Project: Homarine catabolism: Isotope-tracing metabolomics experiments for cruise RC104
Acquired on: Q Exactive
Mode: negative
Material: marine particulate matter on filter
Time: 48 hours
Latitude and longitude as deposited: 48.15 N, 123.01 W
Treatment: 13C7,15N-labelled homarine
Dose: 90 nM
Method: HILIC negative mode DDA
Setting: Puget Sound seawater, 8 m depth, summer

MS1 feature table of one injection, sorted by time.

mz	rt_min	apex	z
248.9789	10.49	2.6e4	-
150.0661	10.49	2.2e4	-
138.0184	10.49	1.8e4	-
169.0080	10.49	1.5e4	-
299.9851	10.49	1.3e4	-
197.9571	10.49	1.2e4	-
132.0554	10.51	1.0e5	-
109.0394	10.51	9.2e4	-
145.0508	10.51	8.8e4	-
92.0240	10.51	7.7e4	-
91.0288	10.51	5.8e4	-
130.0398	10.51	5.4e4	-
65.0132	10.51	5.2e4	-
157.0506	10.51	4.8e4	-
131.0351	10.51	4.8e4	-
122.0347	10.51	4.8e4	-
171.0664	10.51	3.9e4	-
121.0507	10.51	3.8e4	-
124.0503	10.51	3.5e4	-
159.0667	10.51	3.1e4	-
82.0284	10.51	2.6e4	-
66.0084	10.51	2.5e4	-
123.0551	10.51	2.4e4	-
186.0776	10.51	2.3e4	-
138.0661	10.51	2.2e4	-
199.9694	10.51	1.6e4	-
198.0776	10.51	1.6e4	-
224.0067	10.51	1.6e4	-
162.0662	10.51	1.4e4	-
61.0191	10.51	1.2e4	-
61.0167	10.53	8.0e4	-
136.8619	10.53	6.4e4	-
354.9852	10.53	1.6e4	-
200.9307	10.53	1.3e4	-
118.0034	10.53	1.2e4	-
108.9184	10.56	6.4e4	-
61.0163	10.56	4.5e4	-
62.9840	10.56	3.6e4	-
127.9422	10.56	3.5e4	-
116.0340	10.56	3.0e4	-
147.0664	10.56	2.8e4	-
112.9979	10.56	2.8e4	-
125.9451	10.57	9.5e4	-
112.9842	10.57	6.0e4	-
149.0669	10.57	2.6e4	-
96.9587	10.57	2.3e4	-
169.0061	10.57	2.0e4	-
154.0862	10.57	1.4e4	-
116.0026	10.58	7.7e4	-
197.9723	10.58	4.7e4	-
462.9888	10.58	3.0e4	-
76.9576	10.58	1.9e4	-
115.9196	10.58	1.9e4	-
178.9486	10.58	1.5e4	-
221.0691	10.58	1.4e4	-
61.1149	10.60	6.9e4	-
173.0809	10.60	2.1e4	-
409.9858	10.60	1.7e4	-
228.0693	10.60	1.5e4	-
250.0483	10.63	6.8e4	-
128.9979	10.63	2.6e4	-
61.0364	10.63	2.1e4	-
222.0096	10.63	1.7e4	-
181.0708	10.65	3.8e4	-
247.0398	10.65	2.1e4	-
97.9726	10.65	1.8e4	-
100.0026	10.65	1.4e4	-
132.0555	10.67	1.0e5	-
130.0398	10.67	5.9e4	-
171.0665	10.67	5.0e4	-
107.0431	10.67	4.7e4	-
134.0347	10.67	4.7e4	-
118.0397	10.67	4.3e4	-
292.0697	10.67	3.9e4	-
93.0081	10.67	3.6e4	-
163.0615	10.67	3.5e4	-
157.0505	10.67	3.0e4	-
165.0772	10.67	2.4e4	-
196.0641	10.67	2.0e4	-
80.9735	10.67	1.9e4	-
161.0446	10.67	1.7e4	-
82.0285	10.70	2.1e4	-
172.0273	10.70	1.7e4	-
130.0497	10.72	3.4e4	-
143.0337	10.72	1.4e4	-
96.9207	10.74	9.4e4	-
145.0494	10.74	4.1e4	-
96.7223	10.74	2.7e4	-
187.0603	10.74	1.9e4	-
138.8589	10.74	1.5e4	-
61.0007	10.76	1.0e5	-
136.8619	10.76	7.3e4	-
61.1153	10.76	2.1e4	-
169.0080	10.76	1.2e4	-
162.0761	10.78	2.8e4	-
142.0498	10.78	2.0e4	-
61.0169	10.79	1.0e5	-
184.0064	10.79	4.4e4	-
345.1297	10.79	1.8e4	-
95.9844	10.79	1.7e4	-
239.1396	10.79	1.3e4	-
63.9912	10.82	6.2e4	-
61.0360	10.82	3.8e4	-
171.8308	10.82	3.4e4	-
96.9504	10.82	2.4e4	-
273.1201	10.84	5.2e4	-
128.0340	10.84	4.2e4	-
130.8964	10.84	4.0e4	-
97.0186	10.84	2.6e4	-
155.0202	10.84	2.4e4	-
119.9967	10.84	1.9e4	-
327.1194	10.84	1.4e4	-
105.0180	10.86	4.1e4	-
132.0289	10.86	1.6e4	-
304.9860	10.86	1.5e4	-
96.0077	10.86	1.5e4	-
61.9838	10.88	2.9e4	-
102.0183	10.88	2.8e4	-
173.8281	10.90	1.9e4	-
98.9473	10.90	1.3e4	-
210.0587	10.90	1.2e4	-
114.9191	10.92	9.7e4	-
179.0551	10.92	2.0e4	-
293.1756	10.92	1.8e4	-
61.0256	10.92	1.6e4	-
135.8936	10.92	1.5e4	-
232.9241	10.92	1.3e4	-
116.0704	10.92	1.3e4	-
96.9530	10.94	3.4e4	-
168.9155	10.96	3.9e4	-
174.8280	10.96	1.9e4	-
400.9057	10.96	1.8e4	-
99.0181	10.96	1.6e4	-
184.8932	10.96	1.5e4	-
340.9625	10.98	4.9e4	-
342.9598	10.98	1.9e4	-
165.0709	10.98	1.6e4	-
174.0763	10.98	1.4e4	-
157.0608	11.00	1.0e5	-
96.9621	11.00	5.6e4	-
302.9889	11.00	3.8e4	-
157.0096	11.00	3.5e4	-
157.0508	11.00	3.4e4	-
277.0926	11.00	2.4e4	-
212.2365	11.00	1.5e4	-
338.9655	11.02	7.0e4	-
398.9086	11.02	3.1e4	-
97.0184	11.02	2.4e4	-
200.9998	11.02	1.7e4	-
61.0166	11.04	1.0e5	-
113.9225	11.04	9.1e4	-
396.9113	11.04	2.5e4	-
215.9930	11.04	2.3e4	-
82.0285	11.04	2.1e4	-
172.0718	11.04	1.7e4	-
228.9521	11.04	1.6e4	-
72.9916	11.04	1.4e4	-
161.0444	11.04	1.3e4	-
79.9560	11.04	1.3e4	-
61.0167	11.07	1.0e5	-
160.0604	11.07	8.2e4	1
166.0743	11.07	7.1e4	-
345.1299	11.07	2.4e4	-
165.0394	11.07	2.2e4	-
62.1133	11.07	1.4e4	-
166.0806	11.08	4.4e4	-
171.8307	11.08	4.0e4	-
149.0444	11.08	4.0e4	-
128.0341	11.08	3.7e4	-
122.0842	11.08	2.3e4	-
123.6607	11.08	1.5e4	-
382.0258	11.08	1.4e4	-
123.6388	11.08	1.3e4	-
99.9688	11.11	8.6e4	-
96.9182	11.11	4.6e4	-
597.2406	11.11	3.3e4	-
135.8828	11.11	3.0e4	-
96.9863	11.11	2.9e4	-
96.7222	11.11	2.8e4	-
97.2155	11.11	2.8e4	-
97.0190	11.11	2.6e4	-
116.9164	11.11	2.4e4	-
61.9613	11.11	2.0e4	-
98.9476	11.11	1.8e4	-
225.0241	11.11	1.8e4	-
172.9100	11.11	1.3e4	-
312.1297	11.13	4.6e4	-
149.0670	11.13	3.5e4	-
136.8796	11.13	3.1e4	-
99.0184	11.13	2.0e4	-
191.0553	11.13	1.8e4	-
95.9844	11.13	1.8e4	-
96.9588	11.14	2.4e4	-
105.9881	11.14	1.2e4	-
96.9528	11.16	3.9e4	-
161.9017	11.16	2.5e4	-
130.9950	11.16	2.1e4	-
61.0361	11.18	3.7e4	-
96.9860	11.18	3.4e4	-
186.8498	11.18	2.6e4	-
72.9918	11.18	2.1e4	-
96.0077	11.18	1.8e4	-
61.1154	11.20	2.5e4	-
240.7890	11.20	2.3e4	-
168.8836	11.20	2.0e4	-
190.8440	11.20	1.8e4	-
210.8394	11.20	1.3e4	-
168.9155	11.22	6.1e4	-
118.0497	11.22	5.3e4	-
100.9697	11.22	5.0e4	-
160.9049	11.22	2.6e4	-
204.8246	11.22	2.4e4	-
150.8855	11.22	1.5e4	-
163.0423	11.24	6.0e4	-
214.8583	11.24	5.0e4	-
212.8611	11.24	3.2e4	-
137.9438	11.24	2.9e4	-
61.9902	11.24	2.6e4	-
216.8555	11.24	2.3e4	-
166.8330	11.26	5.1e4	-
161.8413	11.26	4.5e4	-
188.8470	11.26	3.1e4	-
96.7223	11.26	2.7e4	-
61.0255	11.26	1.6e4	-
187.0603	11.26	1.6e4	-
61.0025	11.26	1.5e4	-
170.9127	11.28	5.6e4	-
74.9606	11.28	4.7e4	-
242.7862	11.28	2.4e4	-
170.8806	11.28	2.3e4	-
172.9100	11.28	2.3e4	-
61.0022	11.28	1.7e4	-
284.7672	11.28	1.5e4	-
238.7919	11.28	1.3e4	-
132.0555	11.30	1.0e5	-
243.0981	11.30	7.6e4	-
186.8818	11.30	6.6e4	-
122.0347	11.30	4.4e4	-
157.0508	11.30	3.2e4	-
189.8797	11.30	2.3e4	-
95.0238	11.30	2.1e4	-
293.1755	11.30	2.1e4	-
169.9163	11.30	2.0e4	-
204.8565	11.30	1.7e4	-
282.7704	11.30	1.5e4	-
162.0662	11.30	1.5e4	-
93.9593	11.32	8.1e4	-
92.0240	11.32	7.2e4	-
84.0077	11.32	6.6e4	-
188.8789	11.32	6.5e4	-
206.8452	11.32	6.5e4	1
193.0168	11.32	4.3e4	-
96.9532	11.32	4.1e4	-
131.0351	11.32	3.7e4	-
107.0238	11.32	3.7e4	-
190.8761	11.32	3.3e4	-
96.9508	11.32	3.2e4	-
147.0665	11.32	2.1e4	-
187.8825	11.32	1.8e4	-
314.9049	11.32	1.7e4	-
138.0184	11.32	1.6e4	-
224.8114	11.34	9.1e4	1
222.8142	11.34	5.1e4	-
96.9620	11.34	4.9e4	-
166.8356	11.34	3.8e4	-
93.0332	11.34	3.6e4	-
228.8056	11.34	3.6e4	-
312.9080	11.34	2.9e4	-
96.9863	11.34	2.5e4	-
228.0637	11.34	2.3e4	-
110.9332	11.36	8.3e4	-
166.8338	11.36	6.1e4	-
219.9265	11.36	4.0e4	-
204.8480	11.36	4.0e4	-
217.9295	11.36	3.6e4	-
330.9186	11.36	2.8e4	-
211.2788	11.36	2.1e4	-
76.9576	11.36	2.0e4	-
258.9208	11.36	2.0e4	-
100.0026	11.36	1.4e4	-
61.1149	11.38	9.5e4	-
171.8310	11.38	5.8e4	-
95.9564	11.38	2.7e4	-
168.8310	11.38	2.4e4	-
294.0689	11.40	5.9e4	-
130.9560	11.40	4.7e4	-
132.9529	11.40	2.0e4	-
159.8440	11.40	1.8e4	-
118.9504	11.40	1.7e4	-
154.0862	11.40	1.6e4	-
120.9535	11.40	1.6e4	-
121.0281	11.42	3.4e4	-
184.8932	11.42	3.2e4	-
226.9065	11.42	2.4e4	-
212.0170	11.42	2.4e4	-
286.9116	11.42	2.4e4	-
150.9493	11.44	6.8e4	-
210.9309	11.44	6.6e4	-
256.0950	11.44	4.6e4	-
166.9269	11.44	4.3e4	-
152.9466	11.44	3.8e4	-
186.8903	11.44	2.5e4	-
119.9457	11.44	2.0e4	-
173.8282	11.44	1.8e4	-
210.9376	11.44	1.7e4	-
181.9640	11.44	1.5e4	-
226.0481	11.44	1.3e4	-
201.8012	11.46	1.0e5	-
174.8281	11.46	6.8e4	-
131.0351	11.46	5.9e4	-
163.0615	11.46	5.2e4	-
197.0212	11.46	5.0e4	-
174.8261	11.46	4.3e4	-
118.0397	11.46	3.5e4	-
115.0387	11.46	3.2e4	-
157.0508	11.46	2.8e4	-
209.9333	11.46	2.8e4	-
96.9531	11.46	2.6e4	-
176.8250	11.46	2.4e4	-
138.8589	11.46	2.4e4	-
208.9402	11.46	2.1e4	-
211.9113	11.48	4.7e4	-
98.9477	11.48	3.5e4	-
280.1034	11.48	2.4e4	-
151.9501	11.48	2.4e4	-
78.9655	11.48	1.7e4	-
212.8742	11.50	4.3e4	-
211.2788	11.50	4.0e4	-
82.9527	11.50	3.4e4	-
145.0131	11.50	3.1e4	-
79.9560	11.50	2.3e4	-
77.9682	11.50	1.6e4	-
134.9593	11.52	9.8e4	-
71.0125	11.52	4.8e4	-
113.0231	11.52	4.0e4	-
96.9834	11.52	3.9e4	-
235.9531	11.52	2.8e4	-
154.9461	11.52	2.5e4	-
143.0338	11.52	2.0e4	-
242.0512	11.52	1.9e4	-
84.9498	11.52	1.6e4	-
141.0031	11.52	1.3e4	-
61.0167	11.55	7.9e4	-
101.0230	11.55	6.0e4	-
331.1143	11.55	5.2e4	-
175.0601	11.55	4.7e4	-
212.0174	11.55	3.0e4	-
173.0445	11.55	2.7e4	-
152.9701	11.55	2.3e4	-
136.9569	11.55	1.7e4	-
125.0031	11.55	1.3e4	-
85.0281	11.56	5.1e4	-
125.0055	11.56	1.4e4	-
95.9747	11.58	8.3e4	-
150.9370	11.58	2.8e4	-
270.0654	11.58	1.4e4	-
90.9322	11.61	2.3e4	-
141.9651	11.61	1.7e4	-
212.0254	11.61	1.5e4	-
155.9992	11.63	3.3e4	-
219.0501	11.63	3.0e4	-
191.0552	11.63	2.3e4	-
207.9523	11.63	2.1e4	-
211.0368	11.63	1.4e4	-
148.0505	11.65	7.8e4	-
157.0509	11.65	4.1e4	-
173.0823	11.65	2.1e4	-
156.0556	11.65	1.5e4	-
267.0718	11.68	6.4e4	-
142.9161	11.68	3.1e4	-
140.9181	11.68	3.0e4	-
208.9491	11.68	2.5e4	-
154.9463	11.68	2.0e4	-
178.8143	11.68	1.5e4	-
116.0057	11.68	1.4e4	-
212.1230	11.68	1.3e4	-
149.0669	11.68	1.2e4	-
190.9740	11.70	9.2e4	-
131.0449	11.70	3.8e4	-
287.1246	11.70	1.4e4	-
199.1694	11.70	1.3e4	-
156.9999	11.70	1.2e4	-
61.0168	11.72	9.2e4	-
114.9004	11.72	2.1e4	-
61.1154	11.72	1.5e4	-
168.0142	11.72	1.3e4	-
257.9470	11.72	1.3e4	-
356.8935	11.72	1.2e4	-
191.9747	11.74	5.1e4	-
212.1323	11.74	2.5e4	-
80.0104	11.76	3.1e4	-
127.0500	11.76	2.2e4	-
214.9329	11.76	2.2e4	-
119.0238	11.76	2.0e4	-
110.0427	11.76	1.6e4	-
164.0818	11.76	1.3e4	-
121.0394	11.78	3.4e4	-
162.0661	11.78	3.2e4	-
125.0343	11.78	3.0e4	-
175.0616	11.78	2.8e4	-
